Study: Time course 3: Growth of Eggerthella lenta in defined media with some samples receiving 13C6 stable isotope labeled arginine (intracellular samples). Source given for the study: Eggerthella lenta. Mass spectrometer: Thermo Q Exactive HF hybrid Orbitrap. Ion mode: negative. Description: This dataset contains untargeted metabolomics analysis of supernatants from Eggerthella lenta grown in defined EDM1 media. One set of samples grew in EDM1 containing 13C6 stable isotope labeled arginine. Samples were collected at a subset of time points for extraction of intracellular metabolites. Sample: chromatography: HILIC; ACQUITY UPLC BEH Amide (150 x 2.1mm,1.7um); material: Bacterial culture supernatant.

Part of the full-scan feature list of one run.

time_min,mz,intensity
7.37,114.0197,1.9e4
7.37,197.9095,1.5e4
7.37,371.9014,8.5e3
7.37,194.9556,8.2e3
7.38,188.9420,1.5e4
7.38,408.8236,1.4e4
7.38,157.9314,8.9e3
7.40,184.8898,1.4e4
7.40,102.9339,1.4e4
7.40,216.8765,9.8e3
7.40,161.9032,8.4e3
7.41,116.9970,2.2e4
7.41,299.9192,2.2e4
7.41,190.9336,1.2e4
7.42,190.9234,9.2e3
7.43,115.9160,6.5e4
7.43,231.9386,1.4e4
7.43,159.8869,1.3e4
7.43,434.8083,1.3e4
7.43,506.7726,1.1e4
7.44,128.9285,2.7e4
7.44,310.8420,2.1e4
7.44,337.8879,1.6e4
7.44,178.0511,1.6e4
7.44,195.9138,1.6e4
7.44,185.9113,1.2e4
7.44,194.9554,1.0e4
7.44,175.8875,1.0e4
7.44,92.0255,8.8e3
7.44,118.4302,7.4e3
7.45,174.9561,2.9e4
7.45,340.7963,2.3e4
7.45,115.5700,1.6e4
7.45,101.9154,1.4e4
7.45,116.2730,1.4e4
7.45,101.2198,1.3e4
7.45,211.8855,1.3e4
7.45,334.7978,1.2e4
7.45,235.9193,1.0e4
7.45,238.8362,1.0e4
7.45,156.0125,1.0e4
7.45,256.8936,7.6e3
7.45,357.8729,7.2e3
7.46,115.9262,8.4e4
7.46,100.9376,5.8e4
7.46,236.8705,1.3e4
7.46,85.9996,9.4e3
7.47,144.9302,5.7e4
7.47,194.9112,1.2e4
7.49,116.9522,6.0e4
7.49,115.9157,5.8e4
7.49,260.9163,4.7e4
7.49,238.8702,2.3e4
7.49,116.9350,2.1e4
7.49,257.9137,1.9e4
7.49,101.9357,1.5e4
7.49,283.9134,1.0e4
7.50,403.8788,3.8e4
7.50,164.9570,3.0e4
7.50,80.9749,2.4e4
7.50,134.9244,1.3e4
7.50,145.9569,1.0e4
7.50,123.9020,9.2e3
7.50,404.8467,8.1e3
7.50,342.8548,8.0e3
7.50,235.8204,7.4e3
7.51,73.0295,6.7e4
7.51,131.0350,3.1e4
7.51,61.9791,2.0e4
7.51,242.8544,1.2e4
7.51,108.9356,7.6e3
7.52,100.9159,7.7e4
7.52,144.9166,4.4e4
7.52,133.0507,2.7e4
7.52,128.0099,1.4e4
7.52,286.9090,1.4e4
7.52,222.8412,1.3e4
7.52,144.9126,1.2e4
7.52,130.0395,1.1e4
7.52,137.8981,9.0e3
7.52,343.8677,8.9e3
7.53,115.9162,6.2e4
7.53,142.9818,3.1e4
7.53,187.8889,1.4e4
7.53,257.8467,1.2e4
7.53,144.9774,1.2e4
7.53,186.8882,1.0e4
7.53,133.9237,1.0e4
7.53,472.8344,8.8e3
7.54,94.9807,4.2e4
7.54,100.9389,3.6e4
7.54,100.9403,1.8e4
7.54,242.8730,1.5e4
7.54,239.8716,1.3e4
7.54,176.8953,1.2e4
7.54,196.9220,1.1e4
7.54,329.8389,1.0e4
7.54,221.9141,8.6e3
7.54,342.7987,7.7e3
7.56,201.9062,5.2e4
7.56,240.8710,2.6e4
7.56,234.8723,1.5e4
7.56,317.8807,1.4e4
7.56,188.8877,1.2e4
7.56,273.8836,1.1e4
7.57,134.8657,5.7e4
7.57,171.9470,4.3e4
7.57,119.9243,2.0e4
7.57,421.8841,1.7e4
7.57,132.0604,9.6e3
7.58,192.9114,4.4e4
7.58,128.9596,3.8e4
7.58,353.8964,3.3e4
7.58,375.8782,2.8e4
7.58,237.8714,2.0e4
7.58,264.8822,1.2e4
7.58,271.8968,1.2e4
7.58,121.9440,1.2e4
7.58,242.9437,7.7e3
7.59,196.9031,3.6e4
7.59,208.9348,1.3e4
7.59,235.9539,9.5e3
7.61,184.9160,8.0e4
7.61,129.0387,7.5e4
7.61,172.9580,5.8e4
7.61,99.0089,4.9e4
7.61,176.0387,3.6e4
7.61,117.0421,3.3e4
7.61,218.9635,2.7e4
7.61,119.9470,2.4e4
7.61,128.0616,2.3e4
7.61,117.0242,1.5e4
7.61,307.8905,9.3e3
7.62,272.8833,4.0e4
7.62,328.9039,4.0e4
7.62,144.9311,3.6e4
7.62,98.9720,2.4e4
7.62,116.2732,1.2e4
7.62,232.9446,1.2e4
7.62,113.9485,6.8e3
7.63,252.9036,2.6e4
7.63,330.8994,1.8e4
7.63,303.9138,1.7e4
7.64,332.9225,9.9e3
7.65,112.9792,1.4e4
7.66,342.8729,2.3e4
7.66,274.8853,1.2e4
7.68,100.9152,7.1e4
7.68,144.8916,6.1e4
7.68,133.0667,4.8e4
7.68,371.9013,3.8e4
7.68,320.8911,3.5e4
7.68,443.8657,2.9e4
7.68,117.0436,2.6e4
7.68,439.8889,2.1e4
7.68,306.9193,2.0e4
7.68,401.9259,2.0e4
7.68,238.9319,1.9e4
7.68,532.8669,1.9e4
7.68,374.9068,1.7e4
7.68,132.0302,1.6e4
7.68,507.8761,1.5e4
7.68,388.8786,1.3e4
7.68,116.8982,1.2e4
7.68,183.0823,1.2e4
7.68,105.0194,1.1e4
7.68,196.0229,1.1e4
7.68,147.0300,8.4e3
7.68,400.9093,7.8e3
7.68,127.9419,7.5e3
7.68,62.2408,7.4e3
7.68,255.1353,7.2e3
7.69,588.8986,6.7e4
7.69,464.8792,2.4e4
7.70,115.9425,7.5e4
7.70,100.9513,3.9e4
7.70,724.8732,1.7e4
7.70,212.9894,1.3e4
7.70,511.8530,1.2e4
7.70,250.9650,1.2e4
7.70,84.9908,1.0e4
7.70,264.9346,9.6e3
7.70,130.0395,9.3e3
7.70,322.9141,8.5e3
7.71,119.0350,4.8e4
7.71,656.8861,3.7e4
7.71,116.9957,2.9e4
7.71,478.8486,1.6e4
7.71,181.0719,1.3e4
7.71,173.8837,1.2e4
7.71,469.9137,1.2e4
7.71,792.8608,9.7e3
7.71,600.8540,9.3e3
7.71,578.8700,8.8e3
7.71,118.0297,8.3e3
7.71,78.9860,8.2e3
7.71,318.9521,8.2e3
7.71,435.8945,7.1e3
7.72,530.8660,3.3e4
7.72,175.9247,3.1e4
